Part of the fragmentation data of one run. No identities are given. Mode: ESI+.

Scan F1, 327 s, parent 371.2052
+++ > 40 %:
371.2032
++ 10–40 %:
347.6977
+ ≤ 10 %:
81.0713 92.0570 121.0879 133.1030 135.1146 159.0786 161.1086 167.0289 167.1085 173.1322 175.1479 207.1125 207.1389 209.0157 211.1501 212.1514 213.1705 222.9761 223.1563 225.1590 247.1693 252.0939 293.2243 319.2353 323.2042 327.2098 330.1971 346.2121 348.2302 352.1360 355.2650 356.2607 369.1959 369.2845

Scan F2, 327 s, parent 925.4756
+++ > 40 %:
925.4752
+ ≤ 10 %:
97.0303 119.0837 156.1222 174.1389 187.1450 205.0150 212.1606 242.2826 247.1746 297.9280 307.0892 312.2615 325.1152 361.1604 399.3318 418.1526 418.3416 452.2686 467.1376 485.6824 509.1519 516.7894 563.3455 580.4169 646.3997 657.4014 687.8004 695.0840 730.8582 756.3334 789.9849 860.7557 921.4202 922.0130 922.1078

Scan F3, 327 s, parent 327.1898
+++ > 40 %:
81.0773 85.1010 91.0595 131.0910 159.0122 163.1477 171.0128 189.1680 285.2817 303.1686 305.1664
++ 10–40 %:
119.0878 147.1175 166.0448 177.1152 183.0544 207.1797 231.9843 251.1977 287.1566 309.1814

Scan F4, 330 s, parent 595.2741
+++ > 40 %:
595.2776
++ 10–40 %:
87.0455 234.1444 271.1682 355.1833 475.2304 535.2367
+ ≤ 10 %:
108.0117 117.0889 118.0872 128.1525 133.0919 135.0776 145.0860 178.0853 183.1782 186.1381 209.0705 227.1974 276.2006 282.1498 302.1667 326.2736 334.7294 336.2236 355.1400 357.2344 415.2089 417.2152 479.2297 494.2631 534.3216 534.5855 550.4637 578.3461 583.3026

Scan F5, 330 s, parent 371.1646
+++ > 40 %:
371.1632
++ 10–40 %:
328.2050
+ ≤ 10 %:
85.1064 144.0904 156.9769 166.1234 171.0880 208.1400 214.1665 215.1749 232.1920 288.1434 309.0133 335.2362 345.2046 353.2834 353.9553 369.1539 369.2218

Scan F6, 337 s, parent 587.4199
+++ > 40 %:
199.1698
++ 10–40 %:
200.1739 569.3904 587.4193
+ ≤ 10 %:
89.0604 133.0865 177.1136 570.3944

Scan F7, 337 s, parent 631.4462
+++ > 40 %:
199.1698
++ 10–40 %:
200.1733 613.4181 631.4425
+ ≤ 10 %:
89.0600 133.0856 177.1138 614.4219

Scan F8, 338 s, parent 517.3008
+++ > 40 %:
517.2977
+ ≤ 10 %:
127.1496 133.0813 145.1053 158.0615 173.1308 199.0252 203.1427 227.2139 241.9701 251.7408 319.1366 319.2042 321.2020 323.2573 345.2194 353.0654 354.2560 363.1717 377.1906 380.7764 429.1291 429.1852 439.2762 454.1464 459.2183 459.2922 460.3079 472.1841 481.3065 489.1805 498.3356 500.2192 514.3198 514.3567 515.3538

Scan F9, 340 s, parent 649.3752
+++ > 40 %:
649.3821
++ 10–40 %:
133.0875 177.1105 327.1956
+ ≤ 10 %:
85.0626 89.0626 102.0678 119.0817 143.0817 157.0969 175.1491 227.1831 227.2096 247.1648 271.2042 287.2021 288.1509 291.6975 309.1838 320.1498 352.7625 355.2215 363.1626 397.1765 424.1681 439.1056 460.7667 473.2995 504.2793 511.3015 527.3064 575.3391 646.1250 646.3937 647.0031 647.4338

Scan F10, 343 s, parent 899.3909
+++ > 40 %:
897.4128 899.3966
++ 10–40 %:
133.0858 159.1102 161.1031 194.1012 777.3747 779.3681 839.3640 896.4429 897.5753
+ ≤ 10 %:
133.1023 141.0841 147.1186 277.1894 331.1808 337.2193 338.2207 397.2360 398.2397 409.1445 440.2829 452.2501 479.2465 483.2810 512.8226 541.3007 599.2780 716.9061 719.9296 745.3963 752.3652 801.9675 820.6034 825.5441 837.3818

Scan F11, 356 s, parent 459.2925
+++ > 40 %:
459.2936
++ 10–40 %:
285.2004 415.1753
+ ≤ 10 %:
97.0651 97.0967 105.0720 134.1028 136.1199 145.0986 158.1032 195.0415 209.1531 221.1543 225.1867 233.1219 247.2364 277.2591 286.2097 296.1331 312.7634 321.0547 339.1966 372.1618 379.1697 396.2945 397.1699 398.1714 401.2943 402.2823 431.1741 432.4317 434.2165 453.2057 456.3180 457.2013 457.2972

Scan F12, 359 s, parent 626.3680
+++ > 40 %:
623.0275 623.3097
++ 10–40 %:
133.0882 286.0681 292.3018 443.2489 503.2763 534.3218 541.0011 563.2797 624.0283 624.3091 626.3661
+ ≤ 10 %:
85.1010 107.0873 207.0064 229.9287 243.0216 243.1548 246.9204 247.9351 269.9470 274.9325 286.0295 287.0723 292.0652 295.1763 332.9264 351.9720 384.2332 407.2231 445.2582 535.3295 578.0876 578.3759 622.0234

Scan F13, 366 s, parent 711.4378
+++ > 40 %:
89.0600 709.3349 711.4351
++ 10–40 %:
102.0675 133.0869 177.1129 221.1416 232.1335 247.2071 265.1574 291.2302 309.1902 311.2013 375.2002 407.2026 469.2575 529.2747 593.3427 649.3207 701.4017 704.1089 709.4228 709.7945
+ ≤ 10 %:
80.0527 87.0417 185.9355 188.1048 199.1215 302.1886 306.2827 307.2769 451.2246 590.2928 681.4293 704.4509 705.7739

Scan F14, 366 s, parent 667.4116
+++ > 40 %:
89.0600 133.0877 144.0754 177.1128 247.2054 265.1613 451.2274 665.4335 665.7581 667.4113
++ 10–40 %:
107.0508 117.0950 163.1136 165.0938 168.1167 182.0901 210.1189 221.1427 254.1500 285.2230 291.2336 320.6745 335.2550 405.2155 407.2045 408.2323 479.2492 487.2575 495.2520 609.3223 617.7067 660.0914 661.3747 664.0999 664.4583

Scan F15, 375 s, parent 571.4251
+++ > 40 %:
227.2012
++ 10–40 %:
228.2048 553.3964
+ ≤ 10 %:
89.0597 133.0862 177.1122 554.3988 571.4260

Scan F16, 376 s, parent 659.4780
+++ > 40 %:
227.2009
++ 10–40 %:
228.2051 659.4781
+ ≤ 10 %:
89.0600 133.0869 177.1130 641.4456

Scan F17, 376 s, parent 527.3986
+++ > 40 %:
227.2010
++ 10–40 %:
228.2043 509.3690
+ ≤ 10 %:
89.0599 133.0862 510.3733 527.3992

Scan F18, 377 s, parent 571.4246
+++ > 40 %:
227.2011
++ 10–40 %:
228.2043 553.3959
+ ≤ 10 %:
89.0599 133.0863 554.4001 571.4269

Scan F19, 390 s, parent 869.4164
+++ > 40 %:
869.4205
++ 10–40 %:
629.3221 809.3884 867.4334 867.5688
+ ≤ 10 %:
89.0586 128.0616 133.0869 173.1360 247.2065 251.1773 261.2202 265.1643 299.1854 303.2321 307.2398 367.2611 368.2747 393.2163 419.2217 471.2794 507.3133 525.2929 569.3142 627.3638 689.3470 690.3438 748.4086 749.3918 752.4136 773.4563 811.3911 848.6269 865.6302 866.4451 866.5306

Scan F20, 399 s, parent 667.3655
+++ > 40 %:
667.3663
++ 10–40 %:
427.2811 547.3233 607.3485 608.3444 665.3837
+ ≤ 10 %:
89.0613 105.0678 133.0855 147.1173 166.0904 199.1333 227.1978 291.2237 307.2623 325.2747 326.2770 367.2549 425.2997 428.2907 429.2901 451.2248 485.3228 487.3091 488.2975 545.3542 547.2719 548.3083 587.2203 605.3663 608.2948 663.4122 663.4549 664.3765 664.4196 664.4608

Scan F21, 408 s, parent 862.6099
+++ > 40 %:
255.2324 862.6094
++ 10–40 %:
133.0868 256.2341
+ ≤ 10 %:
89.0606 177.1125

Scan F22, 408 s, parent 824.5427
+++ > 40 %:
824.5425
+ ≤ 10 %:
133.0877 255.2347 256.2321 257.2381 595.3285 820.5906

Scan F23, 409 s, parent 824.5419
+++ > 40 %:
824.5434
+ ≤ 10 %:
255.2306 256.2353 257.2379 595.3317 820.5864

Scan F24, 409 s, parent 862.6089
+++ > 40 %:
255.2333
++ 10–40 %:
133.0860 256.2350 862.6121
+ ≤ 10 %:
89.0609 859.5718

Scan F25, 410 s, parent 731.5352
+++ > 40 %:
255.2322
++ 10–40 %:
256.2354 731.5342
+ ≤ 10 %:
89.0599 133.0865 713.5091

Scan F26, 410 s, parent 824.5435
+++ > 40 %:
824.5424
+ ≤ 10 %:
89.0617 133.0856 177.1152 255.2333 256.2363 257.2399 595.3264 820.5913 821.5873 822.8877

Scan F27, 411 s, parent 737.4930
+++ > 40 %:
735.4871
++ 10–40 %:
737.4943

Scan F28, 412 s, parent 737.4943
+++ > 40 %:
735.4870
++ 10–40 %:
737.4949

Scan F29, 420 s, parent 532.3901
+++ > 40 %:
117.0915 175.1319
++ 10–40 %:
108.0865 115.0752 146.1117 233.1798 529.3301 530.3588
+ ≤ 10 %:
101.0583 137.1046 151.1443 155.0578 164.0267 173.0750 173.1199 176.1351 191.1855 197.2235 204.1572 204.8934 210.1483 217.1897 221.1152 242.2967 251.1947 258.1068 271.2380 292.2234 322.2060 349.6869 355.2389 371.1982 413.2815 415.2689 424.7270 513.3616

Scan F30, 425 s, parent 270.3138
+++ > 40 %:
270.3170
++ 10–40 %:
85.1040 95.0881 101.0956 254.1869
+ ≤ 10 %:
97.0663 99.0810 103.0969 174.1007 211.0818 226.0533

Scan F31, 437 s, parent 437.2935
+++ > 40 %:
437.2891
++ 10–40 %:
98.9839 378.2733
+ ≤ 10 %:
83.0096 89.0641 107.0687 116.0698 118.0728 124.1186 133.0887 134.0784 135.0854 182.9798 197.0774 239.1559 240.1443 267.1693 268.1833 269.2437 317.2412 318.2390 325.1667 376.2729 377.2698 380.2697 435.3125

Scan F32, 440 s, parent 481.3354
+++ > 40 %:
283.2622
++ 10–40 %:
89.0598 133.0880
+ ≤ 10 %:
79.0204 87.0453 131.0714 177.1125 190.1686 219.1212 221.1367 239.2300 282.2634 284.2673 285.2691 420.1143 450.7592 479.3412

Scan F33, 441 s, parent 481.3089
+++ > 40 %:
283.2636 481.3063
++ 10–40 %:
89.0596 177.1108 284.2694
+ ≤ 10 %:
83.0866 113.1336 133.0880 137.1317 199.1389 220.1253 239.2395 285.2667 470.8153 479.3289

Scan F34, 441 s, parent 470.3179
+++ > 40 %:
283.2644 284.2629
++ 10–40 %:
85.1033 89.0629 95.0883 133.0886 166.0944 239.2385 470.3194
+ ≤ 10 %:
121.0894 123.1191 124.0785 153.1274 155.0997 157.1458 171.0516 177.1086 181.1239 191.0656 232.1269 309.1872 325.1933 333.1900 340.7125 355.2189 388.1062 397.2664 415.3555 432.2610 439.0007 468.4169

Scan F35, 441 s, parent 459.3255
+++ > 40 %:
283.2637
++ 10–40 %:
89.0582 133.0883 177.1116 284.2660
+ ≤ 10 %:
85.0998 99.1158 102.0704 109.1020 117.0901 121.1019 134.0827 153.1171 155.1038 163.1482 175.0980 187.1488 241.1988 282.7870 283.2306 297.0797 310.3124 330.2306 335.2065 353.2277 425.3729 457.2871 457.3439

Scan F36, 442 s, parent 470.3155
+++ > 40 %:
283.2646
++ 10–40 %:
83.0874 89.0606 137.1331 239.2366 284.2688 467.5455 470.3138
+ ≤ 10 %:
95.0829 133.0850 134.0827 144.0771 146.8522 147.1214 155.0576 155.0930 166.0882 171.1325 175.1508 177.1234 219.2090 221.1449 228.2495 237.1466 248.0222 252.1750 279.2337 285.2734 351.2189 408.2829 437.2355 464.1528

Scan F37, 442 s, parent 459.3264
+++ > 40 %:
283.2636
++ 10–40 %:
133.0842 177.1127 284.2683
+ ≤ 10 %:
81.0702 87.0445 88.9862 102.0683 115.0778 117.0870 123.1162 124.0801 128.1119 131.0737 171.1387 174.0766 189.1777 221.1384 239.2383 265.1649 285.2705 310.3062 329.2250 340.2072 443.3588 451.3133 457.3282 457.3538 457.7626

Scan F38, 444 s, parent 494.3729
+++ > 40 %:
255.2296 494.3780
++ 10–40 %:
219.1690 245.2254 256.2439 272.1101 283.2686 284.2684 319.2241 333.1812 435.3070 436.3690
+ ≤ 10 %:
127.0391 127.1506 133.0869 153.1284 159.1150 161.1257 170.1488 175.1194 190.1556 214.1734 239.8921 241.2060 255.1948 283.1805 283.2187 283.2484 286.8054 292.2312 375.2910 419.2402 434.2663 451.2124 477.2981 492.3659

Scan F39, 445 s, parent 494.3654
+++ > 40 %:
255.2307
++ 10–40 %:
213.0981 256.2393
+ ≤ 10 %:
97.1021 104.1406 115.0768 127.0394 135.0992 141.0676 149.1340 161.1278 169.0996 185.1329 199.1214 249.1289 257.2252 282.7960 285.2392 317.2797 355.3336 369.6949 377.1853 381.2159 393.2094 433.2826 435.3150 465.3837 484.3357

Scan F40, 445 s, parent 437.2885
+++ > 40 %:
437.2845
++ 10–40 %:
98.9849 283.2647 284.2620 377.2693
+ ≤ 10 %:
81.0678 83.0074 123.1168 130.0708 133.0669 159.1193 167.1177 175.1001 177.1162 204.1632 222.0131 226.1763 235.2512 245.2210 255.1673 261.2592 317.2415 319.2685 339.2871 378.2346 378.2709 435.2519 435.3026 435.3500

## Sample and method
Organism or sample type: Homo sapiens
Acquired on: maXis impact HD
Method: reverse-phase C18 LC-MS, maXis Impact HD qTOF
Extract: 90% ethanol-water
Material: stool (fecal swab)
Data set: American Gut Phase 1 - Metabolomics
Tags: human, stool, fecal, metabolome
